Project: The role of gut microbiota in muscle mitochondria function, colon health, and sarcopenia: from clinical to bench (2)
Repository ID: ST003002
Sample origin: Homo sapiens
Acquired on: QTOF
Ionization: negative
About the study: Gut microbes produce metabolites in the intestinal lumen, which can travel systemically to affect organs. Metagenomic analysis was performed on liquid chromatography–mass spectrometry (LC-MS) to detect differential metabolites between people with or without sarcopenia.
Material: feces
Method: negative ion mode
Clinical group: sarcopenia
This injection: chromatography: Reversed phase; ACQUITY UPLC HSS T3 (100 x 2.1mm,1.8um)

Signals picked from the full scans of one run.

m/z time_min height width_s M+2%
161.914 9.74 3.3e3 5 -
460.267 9.74 1.8e3 5 -
473.219 9.74 1.6e3 3 -
773.567 9.74 1.5e3 3 -
99.926 9.75 1.4e4 116 -
411.266 9.75 7.2e3 4 28
114.934 9.75 2.2e3 141 -
216.853 9.75 1.7e3 3 -
115.921 9.76 5.6e3 5 -
538.336 9.82 2.3e3 3 -
475.341 9.83 3.7e3 3 -
155.865 9.83 1.3e3 6 -
299.259 9.84 1.0e5 4 1
134.895 9.85 8.3e4 8 25
335.235 9.85 1.3e4 4 29
132.900 9.85 2.3e3 16 -
384.236 9.85 1.9e3 5 -
409.250 9.92 2.4e3 3 31
747.553 9.92 2.0e3 3 18
373.274 9.93 1.3e4 4 -
213.186 9.99 1.7e3 4 -
541.318 10.02 1.7e3 9 -
297.243 10.09 3.7e4 4 -
333.219 10.09 3.4e3 3 23
461.362 10.22 1.5e3 4 -
153.868 10.23 2.0e3 15 -
155.865 10.23 1.4e3 15 -
277.216 10.51 4.0e3 3 -
271.227 10.56 9.4e3 4 -
61.989 10.57 3.6e3 5 -
283.263 10.60 4.4e3 11 -
234.819 10.96 2.0e3 18 -
241.216 10.96 1.4e3 4 -
497.256 11.00 2.2e3 7 -
134.895 11.05 8.1e4 5 27
161.914 11.05 5.6e3 32 -
132.900 11.05 2.5e3 6 -
159.939 11.05 1.6e3 14 -
279.232 11.05 1.5e3 4 -
115.921 11.05 9.2e3 31 -
114.949 11.05 1.5e3 14 -
982.987 11.09 1.8e3 585 -
362.939 11.38 4.7e3 189 -
498.914 11.49 2.6e3 202 -
393.892 11.50 1.3e3 201 -
378.917 11.52 2.4e3 161 -
134.894 11.55 4.9e4 9 27
158.939 11.56 1.5e4 6 3
255.232 11.56 1.6e3 6 -
132.900 11.56 1.5e3 11 -
114.949 11.56 1.5e3 6 -
1035.990 11.75 6.2e3 318 -
281.247 11.84 2.5e3 16 -
1033.988 11.85 3.9e5 424 -
154.973 11.89 6.2e3 200 -
1034.990 11.89 7.2e4 331 -
113.989 11.91 1.6e3 168 -
68.996 11.97 8.8e3 178 -
384.934 11.98 2.2e3 167 -
248.960 11.99 8.2e3 170 -
112.986 12.03 1.1e5 181 -
158.939 12.07 2.0e4 3 3
116.929 12.08 9.6e4 2 -
99.926 12.08 1.2e4 3 -
117.929 12.08 7.9e3 2 -
114.934 12.08 2.7e3 2 -
146.966 12.08 2.4e3 3 -
61.989 12.08 2.3e3 2 -
118.927 12.08 1.7e3 3 -
114.949 12.08 1.5e3 4 -
143.991 12.09 3.1e3 2 -
525.323 12.09 1.5e3 4 -
194.989 12.09 2.3e3 3 -
493.292 12.09 1.8e3 4 -
101.002 12.09 1.4e3 4 -
141.017 12.10 1.2e5 2 -
417.321 12.10 2.7e4 4 2
59.015 12.10 1.7e4 2 -
305.023 12.10 1.4e4 2 -
387.025 12.10 1.1e4 2 -
223.020 12.10 7.9e3 2 -
469.027 12.10 5.1e3 2 -
551.031 12.10 2.6e3 2 -
363.250 12.10 2.0e3 3 -
281.248 12.11 3.5e3 5 -
118.918 12.12 3.7e4 2 -
102.924 12.12 1.9e3 2 -
283.028 12.13 2.6e3 2 -
299.005 12.13 3.3e3 9 -
393.276 12.13 2.5e3 2 -
441.016 12.13 1.5e3 3 -
201.025 12.14 2.5e4 3 10
343.037 12.14 8.9e3 2 28
501.025 12.14 1.4e3 2 -
359.014 12.15 1.6e4 3 12
517.002 12.15 4.4e3 2 23
378.983 12.16 4.5e3 4 14
456.994 12.16 3.0e3 5 -
220.995 12.16 1.9e3 6 -
217.003 12.17 1.7e5 5 1
374.992 12.17 5.9e4 3 10
532.980 12.17 1.6e4 3 9
173.013 12.17 8.1e3 6 -
690.968 12.17 4.1e3 3 15
550.952 12.17 2.6e3 4 49
614.982 12.17 2.5e3 4 -
772.970 12.17 1.4e3 3 -
234.975 12.18 1.4e4 5 36
392.964 12.18 5.8e3 4 35
410.936 12.18 3.0e3 4 81
210.931 12.20 1.3e3 9 -
980.013 12.27 1.9e3 14 -
192.958 12.31 2.7e3 10 -
146.966 12.31 1.3e3 6 -
219.978 12.32 2.5e3 11 -
153.868 12.36 2.4e3 9 -
155.865 12.36 1.8e3 9 -
221.849 12.37 1.7e3 4 -
136.892 12.37 1.5e3 9 -
170.885 12.37 1.4e3 8 -
197.808 12.38 3.7e4 20 -
195.811 12.38 3.1e4 20 -
199.805 12.38 1.5e4 20 -
160.842 12.38 1.4e4 20 90
134.895 12.38 4.6e3 9 -
164.837 12.38 4.3e3 6 -
114.934 12.38 3.6e3 11 -
118.927 12.38 2.4e3 10 -
116.929 12.38 1.3e5 10 -
99.926 12.38 1.9e4 11 3
117.929 12.38 9.9e3 11 -
201.802 12.38 2.4e3 21 -
209.949 12.41 5.9e3 5 13
197.903 12.41 1.5e3 43 -
243.899 12.42 3.4e3 3 -
225.926 12.42 2.0e3 15 -
222.952 12.43 1.2e3 15 -
219.850 12.44 3.4e3 17 -
255.822 12.44 2.6e3 10 92
219.978 12.45 2.1e3 14 -
217.003 12.46 2.8e3 12 -
146.966 12.48 1.3e3 15 -
141.868 12.55 1.9e3 13 -
221.849 12.57 2.7e3 15 -
216.909 12.71 4.2e3 17 -
292.895 12.72 2.5e3 16 -
98.957 12.72 2.3e4 16 -
79.958 12.73 3.7e4 16 -
194.928 12.73 6.9e3 24 -
232.874 12.73 3.2e3 18 -
254.856 12.73 2.2e3 21 -
97.960 12.74 3.6e3 17 -
330.842 12.74 2.1e3 17 -
96.961 12.75 8.6e5 18 -
81.954 12.75 1.4e3 15 -
254.949 12.76 1.9e3 26 -
247.839 12.81 4.0e3 23 -
210.900 12.84 1.9e3 51 -
151.887 12.84 1.6e3 26 -
167.882 12.87 1.6e3 34 -
